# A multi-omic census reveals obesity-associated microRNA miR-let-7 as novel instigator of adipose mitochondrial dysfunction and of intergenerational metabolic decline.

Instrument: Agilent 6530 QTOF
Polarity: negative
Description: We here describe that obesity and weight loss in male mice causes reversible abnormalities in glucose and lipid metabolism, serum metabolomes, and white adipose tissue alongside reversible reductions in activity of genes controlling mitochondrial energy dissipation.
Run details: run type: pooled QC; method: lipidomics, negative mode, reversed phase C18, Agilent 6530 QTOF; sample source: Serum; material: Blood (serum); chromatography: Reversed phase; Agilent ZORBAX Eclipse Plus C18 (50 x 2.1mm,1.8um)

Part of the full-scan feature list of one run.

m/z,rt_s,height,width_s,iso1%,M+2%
612.997,498,8.2e2,2,-,-
321.000,498,1.2e3,8,-,-
283.032,498,1.5e3,20,-,-
1014.787,498,1.0e3,16,-,-
341.111,498,1.0e3,19,-,-
335.032,499,1.1e3,3,-,-
421.158,499,9.3e2,21,-,-
530.996,499,9.2e2,4,-,-
113.072,499,1.4e3,7,-,-
285.179,499,1.1e3,2,-,-
221.001,499,8.9e2,7,-,-
118.970,500,9.0e2,14,-,-
101.004,500,1.2e3,14,-,-
174.001,500,9.6e2,15,-,-
282.251,500,8.9e2,14,-,-
737.687,500,9.3e2,7,-,-
253.031,500,9.2e2,22,-,-
389.290,501,1.1e3,52,-,-
456.996,501,1.5e3,38,20,-
537.013,501,1.2e3,2,-,-
130.944,501,1.1e3,8,-,-
449.002,501,9.8e2,7,-,-
209.005,501,1.5e3,48,-,-
101.000,501,1.3e3,13,-,-
736.679,502,2.0e3,8,49,-
422.132,502,1.6e3,19,-,-
335.035,502,9.1e2,9,-,-
223.141,502,1.1e3,3,-,-
197.049,502,1.1e3,15,-,-
477.463,502,9.3e2,5,-,-
1176.779,502,8.9e2,17,71,-
619.018,502,1.2e3,63,-,-
680.636,502,9.2e2,7,-,-
203.026,502,9.0e2,2,-,-
382.011,502,1.2e3,39,-,-
477.469,503,8.8e2,8,-,-
672.602,503,9.8e2,6,-,-
824.659,503,8.3e2,8,-,-
256.236,503,9.7e2,16,-,-
697.651,503,1.4e3,7,-,-
441.000,503,9.6e2,21,-,-
470.032,503,9.2e2,16,-,-
528.449,504,1.0e3,18,-,-
353.202,504,8.3e2,16,-,-
520.906,504,8.6e2,4,-,-
277.188,504,8.8e2,2,-,-
744.990,505,8.9e2,6,-,-
113.989,505,8.9e2,7,-,-
291.199,505,9.6e2,8,-,-
309.172,505,1.1e3,2,-,-
197.051,505,9.7e2,5,-,-
794.649,505,9.7e2,12,57,-
680.649,505,1.4e3,11,-,-
283.036,505,1.1e3,3,-,-
785.006,505,1.1e3,69,-,-
160.977,505,9.1e2,5,-,-
305.217,506,1.1e3,4,-,-
138.019,506,8.4e2,12,-,-
358.998,506,1.3e3,15,-,-
280.979,506,1.2e3,24,-,-
309.177,506,1.2e3,9,-,-
297.082,506,8.6e2,7,-,-
113.071,507,1.3e3,1,-,-
101.004,507,1.2e3,5,-,-
741.678,507,1.0e3,8,-,-
174.003,507,9.7e2,5,-,-
716.629,507,8.3e2,4,-,-
89.025,507,1.1e3,11,-,-
740.674,507,1.8e3,11,-,-
248.959,509,1.4e3,5,-,-
546.017,509,8.5e2,27,-,-
335.032,509,8.8e2,5,-,-
365.029,509,9.0e2,13,-,-
113.071,510,1.5e3,4,-,-
113.100,510,8.7e2,8,-,-
701.020,510,8.5e2,42,-,-
739.665,512,1.2e3,8,-,-
197.051,512,1.0e3,4,-,-
279.233,512,1.2e3,17,-,-
489.281,512,8.5e2,23,-,-
713.631,512,9.1e2,7,-,-
159.078,513,8.3e2,4,-,-
1647.983,513,8.8e2,10,-,-
285.179,513,1.3e3,3,-,-
277.183,513,1.1e3,8,-,-
291.197,514,8.7e2,9,-,-
983.007,514,8.5e2,22,-,-
456.997,514,1.5e3,16,-,-
282.253,514,9.1e2,7,-,-
362.982,514,1.2e3,26,-,-
219.005,514,1.1e3,18,-,-
321.004,515,1.0e3,2,-,-
531.002,515,1.0e3,16,-,-
712.637,515,1.3e3,3,-,-
217.123,515,1.3e3,3,-,-
59.099,515,1.1e3,24,-,-
956.979,515,1.0e3,85,-,-
526.985,515,8.2e2,16,-,-
225.019,516,1.0e3,3,-,-
269.090,516,9.8e2,2,-,-
403.005,516,1.0e3,17,-,-
155.002,517,1.4e3,21,-,-
531.467,517,1.2e3,17,-,-
465.311,517,9.2e2,2,-,-
335.036,517,8.5e2,7,-,-
374.993,517,1.6e3,17,-,-
160.975,517,1.0e3,18,-,-
233.030,517,8.2e2,6,-,-
113.071,517,1.5e3,2,-,-
101.002,517,1.1e3,2,-,-
217.123,518,1.4e3,3,-,-
283.032,518,1.4e3,4,-,-
256.237,518,1.2e3,10,-,-
220.999,518,1.0e3,10,-,-
282.251,518,9.7e2,7,-,-
421.156,519,1.1e3,6,-,-
159.077,519,9.4e2,1,-,-
341.111,519,1.2e3,14,-,-
277.186,519,9.5e2,3,-,-
376.107,519,8.5e2,2,-,-
546.020,519,8.4e2,8,-,-
448.999,519,1.1e3,19,-,-
725.684,520,1.1e3,5,-,-
174.002,520,8.9e2,15,-,-
219.006,520,1.1e3,2,-,-
300.010,520,1.6e3,17,-,-
725.676,520,1.1e3,9,-,-
441.005,520,8.2e2,2,-,-
422.130,521,1.5e3,13,-,-
358.995,521,1.2e3,2,-,-
113.989,521,1.0e3,9,-,-
181.071,521,9.1e2,3,-,-
276.992,521,1.7e3,75,-,-
656.888,521,1.1e3,1,-,-
724.679,521,2.0e3,7,-,-
223.140,521,1.2e3,5,-,-
692.654,521,9.7e2,11,-,-
160.978,522,9.9e2,3,-,-
764.637,522,8.3e2,7,-,-
121.031,522,1.0e3,8,-,-
1176.781,522,8.9e2,21,-,-
711.666,522,2.0e3,7,-,-
723.668,522,9.2e2,12,-,-
59.098,523,1.1e3,12,-,-
366.996,523,8.7e2,4,-,-
754.692,523,1.6e3,10,-,-
277.182,523,9.1e2,8,-,-
291.199,523,1.1e3,15,-,-
722.666,523,1.8e3,11,-,-
101.002,523,1.4e3,6,-,-
808.665,523,9.2e2,9,-,-
389.290,523,8.5e2,6,-,-
341.114,523,8.2e2,4,-,-
269.089,524,1.0e3,3,-,-
365.031,524,1.0e3,12,-,-
225.016,524,8.3e2,4,-,-
703.009,524,1.2e3,2,-,-
220.995,524,1.0e3,2,-,-
470.033,524,1.0e3,22,-,-
755.692,524,9.7e2,9,-,-
649.015,524,8.5e2,5,-,-
223.141,524,1.3e3,3,-,-
531.000,524,1.1e3,13,-,-
449.002,524,1.1e3,1,-,-
421.153,524,9.9e2,3,-,-
305.214,525,1.5e3,19,-,-
694.666,525,1.4e3,10,-,-
780.706,525,1.2e3,9,-,-
374.993,525,1.6e3,16,-,-
701.020,525,1.1e3,19,-,-
587.003,526,8.6e2,31,-,-
441.000,526,9.6e2,13,-,-
421.158,526,9.4e2,2,-,-
283.034,527,1.4e3,7,-,-
203.027,527,1.1e3,2,-,-
438.968,527,9.6e2,4,-,-
276.995,527,1.3e3,2,-,-
797.037,527,1.0e3,15,-,-
359.002,527,9.5e2,3,-,-
279.233,527,1.3e3,29,-,-
100.999,527,1.1e3,2,-,-
277.182,527,8.7e2,3,-,-
478.995,527,8.3e2,2,-,-
101.002,528,1.0e3,2,-,-
225.019,528,9.4e2,2,-,-
197.049,528,1.3e3,26,-,-
160.976,528,8.9e2,6,-,-
417.036,528,1.1e3,15,-,-
301.005,528,8.3e2,7,-,-
485.008,529,9.7e2,7,-,-
277.184,529,9.5e2,7,-,-
256.236,530,9.7e2,10,-,-
388.030,530,1.6e3,44,-,-
155.002,530,1.1e3,4,-,-
448.997,530,1.5e3,10,-,-
309.174,530,1.3e3,25,-,-
358.998,530,1.2e3,26,-,-
485.003,530,9.0e2,2,-,-
305.162,530,1.0e3,2,-,-
403.006,531,1.2e3,11,-,-
